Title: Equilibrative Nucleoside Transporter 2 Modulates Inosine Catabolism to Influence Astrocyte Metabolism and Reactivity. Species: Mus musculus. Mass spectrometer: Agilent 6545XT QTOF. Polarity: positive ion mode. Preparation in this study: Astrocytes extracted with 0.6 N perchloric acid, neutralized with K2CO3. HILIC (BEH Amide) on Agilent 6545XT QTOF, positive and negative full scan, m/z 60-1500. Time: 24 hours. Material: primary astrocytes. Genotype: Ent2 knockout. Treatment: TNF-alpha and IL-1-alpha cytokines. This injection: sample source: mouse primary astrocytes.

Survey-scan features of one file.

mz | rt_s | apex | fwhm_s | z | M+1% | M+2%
98.006 | 77 | 4.4e2 | 3 | - | - | -
171.988 | 77 | 4.4e2 | 6 | - | - | -
181.133 | 77 | 3.3e2 | 3 | - | - | -
168.065 | 78 | 1.5e3 | 2 | - | - | -
336.974 | 78 | 1.4e3 | 2 | - | - | -
82.029 | 78 | 1.4e3 | 2 | - | - | -
60.056 | 78 | 1.3e3 | 2 | - | - | -
226.928 | 78 | 1.2e3 | 2 | - | - | -
98.060 | 78 | 1.1e3 | 2 | - | - | -
343.295 | 78 | 1.1e3 | 2 | - | - | -
147.988 | 78 | 1.0e3 | 2 | - | - | -
114.057 | 78 | 8.5e2 | 3 | - | - | -
340.258 | 78 | 7.5e2 | 2 | - | - | -
310.221 | 78 | 6.8e2 | 2 | - | - | -
127.086 | 78 | 5.8e2 | 3 | - | - | -
121.036 | 78 | 5.5e2 | 3 | - | - | -
318.206 | 78 | 5.0e2 | 2 | - | - | -
185.118 | 78 | 3.6e2 | 6 | - | - | -
483.024 | 78 | 3.5e2 | 3 | - | - | -
118.024 | 78 | 1.1e3 | 2 | - | - | -
163.043 | 78 | 7.2e2 | 2 | - | - | -
113.071 | 78 | 6.7e2 | 3 | - | - | -
475.324 | 78 | 5.3e2 | 2 | - | - | -
90.012 | 79 | 1.2e3 | 2 | - | - | -
299.985 | 79 | 7.8e2 | 7 | - | - | -
592.371 | 79 | 6.9e2 | 2 | - | - | -
636.397 | 79 | 6.8e2 | 2 | - | - | -
272.975 | 79 | 6.2e2 | 5 | - | - | -
548.345 | 79 | 5.9e2 | 2 | - | - | -
182.190 | 79 | 5.8e2 | 3 | - | - | -
614.384 | 79 | 5.3e2 | 2 | - | - | -
570.358 | 79 | 4.6e2 | 2 | - | - | -
76.010 | 79 | 3.8e2 | 4 | - | - | -
230.013 | 79 | 1.2e3 | 4 | - | - | -
138.938 | 79 | 1.0e3 | 4 | - | - | -
250.990 | 79 | 5.6e2 | 4 | - | - | -
105.954 | 79 | 4.8e2 | 7 | - | - | -
108.988 | 80 | 6.7e2 | 4 | - | - | -
251.126 | 80 | 5.6e2 | 15 | - | - | -
285.098 | 80 | 5.6e2 | 5 | - | - | -
226.103 | 80 | 4.4e2 | 3 | - | - | -
169.086 | 80 | 1.4e3 | 5 | - | - | -
267.145 | 80 | 9.1e2 | 4 | - | - | -
227.128 | 80 | 8.4e2 | 4 | - | - | -
109.064 | 80 | 6.9e2 | 7 | - | - | -
114.092 | 80 | 6.6e2 | 18 | - | - | -
253.201 | 80 | 5.7e2 | 4 | - | - | -
165.091 | 80 | 3.8e2 | 10 | - | - | -
282.191 | 80 | 3.2e2 | 2 | - | - | -
225.111 | 80 | 2.7e2 | 4 | - | - | -
267.119 | 81 | 7.7e2 | 5 | - | - | -
183.102 | 81 | 7.0e2 | 17 | - | - | -
313.186 | 81 | 5.9e2 | 5 | - | - | -
132.065 | 81 | 5.8e2 | 7 | - | - | -
213.104 | 81 | 4.6e2 | 6 | - | - | -
283.115 | 81 | 3.3e2 | 2 | - | - | -
103.955 | 81 | 1.0e3 | 7 | - | - | -
123.117 | 81 | 4.9e2 | 11 | - | - | -
135.081 | 81 | 4.0e2 | 7 | - | - | -
140.937 | 81 | 3.8e2 | 4 | - | - | -
146.925 | 81 | 3.2e2 | 6 | - | - | -
253.142 | 81 | 2.8e2 | 4 | - | - | -
694.420 | 82 | 1.3e3 | 5 | 2 | 71 | -
716.433 | 82 | 9.4e2 | 6 | 2 | 69 | -
100.040 | 82 | 7.1e2 | 6 | - | - | -
738.446 | 82 | 6.1e2 | 5 | 2 | 75 | -
496.303 | 82 | 5.3e2 | 4 | - | - | -
269.159 | 82 | 4.6e2 | 4 | - | - | -
153.091 | 82 | 4.6e2 | 11 | - | - | -
208.118 | 82 | 3.6e2 | 3 | - | - | -
540.329 | 82 | 1.3e3 | 4 | 2 | 56 | -
124.025 | 82 | 6.9e2 | 24 | - | - | -
208.169 | 82 | 3.9e2 | 2 | - | - | -
247.093 | 82 | 3.8e2 | 4 | - | - | -
291.142 | 82 | 3.6e2 | 4 | - | - | -
474.289 | 82 | 2.9e2 | 2 | - | - | -
97.065 | 83 | 1.1e3 | 12 | - | - | -
518.317 | 83 | 9.7e2 | 4 | 2 | 44 | -
244.190 | 83 | 8.2e2 | 3 | - | - | -
203.139 | 83 | 6.6e2 | 5 | - | - | -
146.081 | 83 | 6.6e2 | 8 | - | - | -
198.185 | 83 | 6.4e2 | 3 | - | - | -
269.160 | 83 | 5.0e2 | 7 | - | - | -
760.459 | 83 | 4.7e2 | 4 | 2 | 87 | -
110.059 | 83 | 4.4e2 | 28 | - | - | -
317.006 | 83 | 3.8e2 | 2 | - | - | -
223.977 | 83 | 3.7e2 | 9 | - | - | -
250.987 | 83 | 3.0e2 | 4 | - | - | -
201.102 | 83 | 1.3e3 | 11 | - | - | -
122.081 | 83 | 1.2e3 | 6 | - | - | -
206.102 | 83 | 8.2e2 | 6 | - | - | -
287.049 | 83 | 4.0e2 | 3 | - | - | -
209.155 | 83 | 3.6e2 | 5 | - | - | -
88.076 | 84 | 6.7e2 | 8 | - | - | -
208.071 | 84 | 6.6e2 | 5 | - | - | -
265.067 | 84 | 5.3e2 | 3 | - | - | -
247.057 | 84 | 4.5e2 | 2 | - | - | -
413.265 | 84 | 3.4e2 | 12 | - | - | -
225.132 | 84 | 8.8e2 | 10 | - | - | -
247.114 | 84 | 5.0e2 | 7 | - | - | -
143.117 | 85 | 5.7e2 | 37 | - | - | -
115.076 | 85 | 4.3e2 | 9 | - | - | -
102.091 | 85 | 4.0e2 | 7 | - | - | -
237.110 | 85 | 3.5e2 | 4 | - | - | -
203.048 | 85 | 2.8e2 | 4 | - | - | -
195.100 | 86 | 8.3e2 | 6 | - | - | -
391.284 | 86 | 3.9e2 | 27 | - | - | -
239.127 | 86 | 3.3e2 | 4 | - | - | -
179.107 | 86 | 3.1e2 | 4 | - | - | -
154.123 | 86 | 3.1e2 | 5 | - | - | -
191.070 | 86 | 8.2e2 | 5 | - | - | -
211.120 | 86 | 6.8e2 | 8 | - | - | -
222.113 | 86 | 6.2e2 | 12 | - | - | -
127.112 | 86 | 5.2e2 | 7 | - | - | -
174.044 | 86 | 5.1e2 | 4 | - | - | -
155.070 | 86 | 4.9e2 | 20 | - | - | -
56.049 | 86 | 3.6e2 | 3 | - | - | -
255.090 | 86 | 3.5e2 | 4 | - | - | -
425.362 | 86 | 3.5e2 | 12 | - | - | -
139.051 | 87 | 5.2e2 | 26 | - | - | -
137.097 | 87 | 4.9e2 | 4 | - | - | -
308.139 | 87 | 3.8e2 | 3 | - | - | -
140.103 | 87 | 3.4e2 | 6 | - | - | -
104.071 | 87 | 1.1e3 | 12 | - | - | -
336.974 | 87 | 8.8e2 | 4 | - | - | -
461.134 | 87 | 6.6e2 | 5 | - | - | -
399.346 | 87 | 6.5e2 | 13 | - | - | -
277.085 | 87 | 5.7e2 | 3 | - | - | -
155.107 | 87 | 5.3e2 | 4 | - | - | -
96.081 | 87 | 4.2e2 | 9 | - | - | -
226.928 | 87 | 3.6e2 | 3 | - | - | -
111.044 | 88 | 1.3e3 | 4 | - | - | -
404.087 | 88 | 1.2e3 | 4 | - | - | -
103.086 | 88 | 1.1e3 | 11 | - | - | -
383.989 | 88 | 1.1e3 | 4 | - | - | -
116.071 | 88 | 2.9e2 | 3 | - | - | -
212.165 | 88 | 4.6e2 | 3 | - | - | -
258.181 | 88 | 3.9e2 | 5 | - | - | -
449.358 | 88 | 3.6e2 | 17 | - | - | -
94.065 | 88 | 3.2e2 | 4 | - | - | -
118.122 | 88 | 2.9e2 | 6 | - | - | -
212.128 | 88 | 2.4e2 | 6 | - | - | -
134.082 | 89 | 1.2e3 | 6 | - | - | -
241.030 | 89 | 8.9e2 | 7 | - | - | -
371.264 | 89 | 7.5e2 | 4 | - | - | -
327.179 | 89 | 3.3e2 | 2 | - | - | -
198.197 | 89 | 3.1e2 | 3 | - | - | -
421.328 | 89 | 7.1e2 | 17 | - | - | -
166.086 | 89 | 4.4e2 | 24 | - | - | -
141.066 | 89 | 4.3e2 | 6 | - | - | -
203.089 | 90 | 3.3e2 | 5 | - | - | -
286.992 | 90 | 2.7e2 | 3 | - | - | -
300.968 | 90 | 1.4e3 | 7 | - | - | -
263.012 | 90 | 7.1e2 | 7 | - | - | -
393.246 | 90 | 4.8e2 | 3 | - | - | -
447.344 | 90 | 4.1e2 | 13 | - | - | -
363.162 | 90 | 2.8e2 | 3 | - | - | -
306.977 | 91 | 4.4e2 | 6 | - | - | -
129.023 | 91 | 9.7e2 | 10 | - | - | -
316.942 | 91 | 3.1e2 | 2 | - | - | -
99.055 | 92 | 3.6e2 | 8 | - | - | -
322.950 | 92 | 3.0e2 | 6 | - | - | -
213.032 | 93 | 3.2e2 | 6 | - | - | -
159.007 | 94 | 4.1e2 | 6 | - | - | -
143.030 | 95 | 5.1e2 | 9 | - | - | -
123.091 | 95 | 3.2e2 | 4 | - | - | -
151.058 | 95 | 2.9e2 | 6 | - | - | -
85.910 | 95 | 5.0e2 | 49 | - | - | -
113.115 | 95 | 3.2e2 | 8 | - | - | -
150.112 | 96 | 1.3e3 | 12 | - | - | -
81.913 | 97 | 3.2e2 | 3 | - | - | -
391.283 | 97 | 2.9e2 | 3 | - | - | -
98.060 | 98 | 4.7e2 | 9 | - | - | -
160.901 | 99 | 8.8e2 | 21 | - | - | -
168.065 | 100 | 8.1e2 | 10 | - | - | -
99.055 | 100 | 5.2e2 | 5 | - | - | -
115.075 | 100 | 4.0e2 | 3 | - | - | -
82.040 | 100 | 5.1e2 | 15 | - | - | -
56.049 | 100 | 3.5e2 | 7 | - | - | -
127.059 | 100 | 2.8e2 | 4 | - | - | -
130.086 | 101 | 7.1e2 | 20 | - | - | -
180.102 | 101 | 4.1e2 | 9 | - | - | -
118.123 | 101 | 3.3e2 | 4 | - | - | -
167.107 | 102 | 9.5e2 | 15 | - | - | -
74.060 | 102 | 3.0e2 | 8 | - | - | -
112.095 | 102 | 4.0e2 | 25 | - | - | -
560.415 | 102 | 3.8e2 | 9 | - | - | -
198.196 | 102 | 3.5e2 | 14 | - | - | -
234.917 | 102 | 3.2e2 | 5 | - | - | -
526.336 | 102 | 3.2e2 | 5 | - | - | -
153.091 | 103 | 4.4e2 | 9 | - | - | -
263.051 | 103 | 3.0e2 | 5 | - | - | -
260.185 | 103 | 1.4e3 | 11 | - | - | -
178.134 | 103 | 1.2e3 | 15 | - | - | -
113.060 | 103 | 6.3e2 | 16 | - | - | -
127.086 | 103 | 2.7e2 | 3 | - | - | -
228.192 | 104 | 5.8e2 | 31 | - | - | -
195.137 | 104 | 4.6e2 | 17 | - | - | -
107.086 | 104 | 3.7e2 | 8 | - | - | -
77.038 | 105 | 1.1e3 | 18 | - | - | -
